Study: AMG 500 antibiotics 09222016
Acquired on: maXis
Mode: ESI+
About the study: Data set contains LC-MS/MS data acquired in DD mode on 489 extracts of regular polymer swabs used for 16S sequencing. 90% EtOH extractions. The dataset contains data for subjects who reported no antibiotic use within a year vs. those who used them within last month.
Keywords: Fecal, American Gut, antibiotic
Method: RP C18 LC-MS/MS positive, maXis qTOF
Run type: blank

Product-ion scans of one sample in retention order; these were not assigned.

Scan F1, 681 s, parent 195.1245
strong (>30%): 89.0609 135.0462 176.9696 195.1230
medium (5-30%): 121.1065 171.9990 175.9421

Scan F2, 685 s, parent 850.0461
strong (>30%): 807.9987
medium (5-30%): 245.9367 246.9255 247.9376 319.9367 563.9658 655.9709 675.9899 808.9889 850.0388

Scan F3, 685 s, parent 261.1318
strong (>30%): 261.1346
medium (5-30%): 98.1033 138.0911 171.8553 183.9354 232.8982 239.0736 240.8870 244.9557 259.1067

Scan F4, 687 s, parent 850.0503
strong (>30%): 807.9963
medium (5-30%): 79.0553 228.9082 245.9414 320.9356 563.9619 655.9789 675.9808 809.0028 850.0451

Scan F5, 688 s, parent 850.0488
strong (>30%): 808.0008
medium (5-30%): 245.9397 246.9159 319.9613 655.9768 675.9744 809.0018
weak (<5%): 252.9755 263.9581 451.9483

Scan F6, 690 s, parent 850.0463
strong (>30%): 808.0026
medium (5-30%): 251.9162 299.9310 675.9806 809.0095 850.0365
weak (<5%): 245.9324 311.2906 366.9905 543.9467

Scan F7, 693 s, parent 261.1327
strong (>30%): 261.1315
medium (5-30%): 130.0610 192.8731 226.8840

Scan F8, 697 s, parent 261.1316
strong (>30%): 261.1297
medium (5-30%): 234.1177
weak (<5%): 234.6570

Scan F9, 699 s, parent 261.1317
strong (>30%): 261.1316
medium (5-30%): 87.0424 178.9225 192.8889 225.1631 249.2325
weak (<5%): 226.8962

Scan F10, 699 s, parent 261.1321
strong (>30%): 261.1301
medium (5-30%): 87.0445 113.0932 200.1965 203.8869 226.2576 227.0994 227.9270
weak (<5%): 229.2132

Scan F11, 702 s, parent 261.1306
strong (>30%): 261.1345
medium (5-30%): 133.1013 170.1504 232.0758 236.8907 259.0860 259.1111
weak (<5%): 102.0932

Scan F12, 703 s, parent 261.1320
strong (>30%): 261.1321
medium (5-30%): 203.1372 259.1234
weak (<5%): 204.1691
